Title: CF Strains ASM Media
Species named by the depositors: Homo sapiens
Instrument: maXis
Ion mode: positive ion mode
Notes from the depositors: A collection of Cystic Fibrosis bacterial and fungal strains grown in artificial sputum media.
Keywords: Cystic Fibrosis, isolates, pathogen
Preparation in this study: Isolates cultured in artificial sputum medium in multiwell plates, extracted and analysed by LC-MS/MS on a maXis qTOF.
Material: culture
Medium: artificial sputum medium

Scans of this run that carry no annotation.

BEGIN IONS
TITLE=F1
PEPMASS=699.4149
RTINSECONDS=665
120.968 13
137.061 13
157.119 12
164.006 13
177.137 13
196.004 13
205.079 12
216.925 13
229.152 22
255.151 21
259.091 12
431.230 18
533.448 13
556.435 12
599.504 14
605.579 12
696.578 14
699.417 100
END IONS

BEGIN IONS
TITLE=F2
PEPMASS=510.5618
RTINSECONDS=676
204.985 10
254.291 13
256.267 11
256.301 12
275.851 11
282.313 19
283.326 11
284.295 11
310.355 12
330.275 13
334.798 10
428.987 12
469.789 11
470.043 12
470.378 10
492.543 20
508.580 100
510.558 62
END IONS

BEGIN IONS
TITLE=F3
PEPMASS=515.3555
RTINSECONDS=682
83.084 15
139.168 11
190.870 11
228.226 11
240.227 14
284.863 16
290.216 12
311.293 14
321.141 10
401.136 11
411.268 10
457.312 12
469.322 14
484.349 12
512.496 10
513.369 11
513.577 10
515.354 100
END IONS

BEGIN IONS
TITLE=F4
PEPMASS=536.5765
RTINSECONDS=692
80.947 7
148.072 7
216.917 7
254.285 9
269.281 7
282.280 35
282.321 12
284.298 22
299.313 8
311.295 7
326.310 8
336.795 9
399.844 7
416.039 7
449.955 7
492.248 8
493.559 11
536.576 100
END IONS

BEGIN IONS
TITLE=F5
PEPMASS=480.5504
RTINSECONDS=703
80.075 13
84.080 14
85.104 13
135.076 12
173.016 15
177.114 10
240.138 10
255.298 15
256.268 21
258.272 10
279.170 11
282.277 20
297.002 11
401.014 12
405.201 12
438.190 11
450.517 13
480.548 100
END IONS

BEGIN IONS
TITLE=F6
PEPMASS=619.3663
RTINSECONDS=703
132.989 11
176.073 11
207.103 11
217.078 11
287.090 10
333.067 10
335.080 11
351.725 10
437.200 12
507.188 11
524.220 12
540.002 14
577.450 11
604.617 11
611.902 12
616.573 14
617.403 10
619.367 100
END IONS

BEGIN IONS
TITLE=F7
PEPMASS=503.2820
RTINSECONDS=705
80.999 16
158.976 12
200.201 13
238.250 11
254.124 15
277.101 11
301.041 14
312.333 14
357.204 12
367.172 11
371.159 12
399.233 18
444.348 11
445.245 13
457.276 20
458.277 19
501.367 12
503.281 100
END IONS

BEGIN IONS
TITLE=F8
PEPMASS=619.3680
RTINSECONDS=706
80.952 21
146.911 15
205.114 16
218.034 15
235.241 16
245.942 14
275.040 13
283.270 13
285.029 15
292.262 14
297.108 16
334.065 15
448.893 15
504.389 14
540.003 16
602.590 14
615.582 15
619.363 100
END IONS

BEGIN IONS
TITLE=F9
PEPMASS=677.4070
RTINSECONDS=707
131.035 24
158.959 11
189.057 10
190.824 14
242.293 13
249.073 10
271.131 11
308.156 10
330.337 14
345.948 14
447.311 10
594.395 12
608.400 11
674.765 13
675.507 16
675.527 10
675.659 10
677.407 100
END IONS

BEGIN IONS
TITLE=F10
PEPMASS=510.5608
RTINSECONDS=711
107.072 14
133.090 15
179.087 17
224.242 16
225.112 15
240.271 15
249.161 14
253.159 15
254.289 21
256.263 46
271.313 17
283.262 20
286.316 17
287.003 16
426.792 14
444.836 15
508.584 100
510.561 61
END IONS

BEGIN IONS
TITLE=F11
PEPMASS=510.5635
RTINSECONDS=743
85.099 13
158.964 28
176.069 21
208.892 14
254.248 13
254.284 36
255.241 12
256.262 21
270.303 13
282.330 18
283.265 15
284.268 13
286.304 12
310.877 13
318.803 12
466.482 14
508.581 100
510.557 70
END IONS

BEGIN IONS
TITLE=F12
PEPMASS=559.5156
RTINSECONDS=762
80.949 15
114.037 18
132.998 16
162.054 23
177.116 16
250.147 14
279.698 15
368.109 16
379.202 13
427.256 17
435.057 15
456.919 16
457.289 15
473.264 17
504.296 14
520.979 18
536.359 15
559.516 100
END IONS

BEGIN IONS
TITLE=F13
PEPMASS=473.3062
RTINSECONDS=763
163.033 9
188.028 10
189.016 12
216.987 10
244.172 9
245.092 14
255.225 9
259.056 13
296.215 16
313.170 12
341.231 10
388.283 9
425.294 13
470.384 13
470.483 10
470.552 9
471.327 100
473.310 33
END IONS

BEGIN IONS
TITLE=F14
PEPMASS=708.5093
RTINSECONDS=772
439.206 8
440.199 7
495.264 48
496.266 26
551.324 98
551.419 7
552.330 37
553.339 7
607.389 100
607.474 9
608.391 60
609.399 21
610.401 6
663.451 94
664.452 44
665.456 14
687.479 8
705.431 6
END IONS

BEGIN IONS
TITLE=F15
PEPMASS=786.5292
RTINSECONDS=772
105.069 4
115.908 4
123.090 9
124.087 100
125.087 7
127.086 3
184.070 4
203.125 4
438.287 3
439.195 4
458.507 4
551.329 8
552.332 5
607.394 13
608.388 4
663.448 11
664.449 4
665.442 5
END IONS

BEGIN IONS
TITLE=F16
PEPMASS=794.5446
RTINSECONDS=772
129.105 14
130.094 14
130.162 43
132.100 24
132.984 12
134.112 12
136.018 14
495.259 18
551.328 41
552.333 24
607.389 91
608.385 19
609.396 22
663.364 13
663.451 100
663.523 16
664.446 23
665.454 12
END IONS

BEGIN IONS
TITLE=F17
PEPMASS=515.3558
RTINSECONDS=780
115.964 11
118.084 11
143.067 11
178.006 17
216.925 14
257.265 11
283.259 12
300.796 10
311.325 10
411.286 12
411.716 11
457.334 10
469.328 12
470.310 12
490.825 11
512.509 15
513.506 10
515.353 100
END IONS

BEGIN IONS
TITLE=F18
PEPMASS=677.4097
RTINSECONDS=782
292.313 6
406.317 6
422.127 8
439.201 29
473.220 6
495.264 66
496.262 14
551.328 100
551.407 8
552.335 29
565.314 6
607.396 57
608.392 19
631.428 6
663.450 50
664.457 16
675.674 7
677.409 26
END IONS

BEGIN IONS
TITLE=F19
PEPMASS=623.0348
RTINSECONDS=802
186.013 45
204.971 39
225.896 39
229.984 42
268.923 45
269.999 45
289.950 100
393.962 78
395.958 39
414.990 42
432.995 38
455.982 58
505.242 45
535.562 45
540.002 47
540.999 45
618.518 39
623.031 92
END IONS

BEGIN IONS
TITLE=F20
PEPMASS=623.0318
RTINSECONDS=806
130.052 28
204.974 21
268.883 21
287.951 21
329.957 21
333.945 22
413.973 42
415.981 29
452.472 23
463.190 25
475.984 39
476.990 23
477.986 45
520.013 22
540.005 47
558.008 61
559.040 24
623.031 100
END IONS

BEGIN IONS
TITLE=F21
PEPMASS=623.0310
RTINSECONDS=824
204.968 16
225.995 17
244.961 15
290.926 16
302.999 17
331.953 18
393.968 19
396.943 19
399.752 18
413.975 23
416.964 21
475.466 17
477.985 32
528.787 16
540.006 77
558.012 33
559.017 17
623.031 100
END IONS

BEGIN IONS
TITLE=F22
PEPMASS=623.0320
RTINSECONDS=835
269.996 11
273.926 11
331.952 14
365.121 10
393.971 20
415.975 25
432.928 11
455.987 14
475.990 13
477.984 22
478.975 11
519.532 12
526.834 11
540.007 100
541.013 26
558.015 32
602.033 11
623.031 69
END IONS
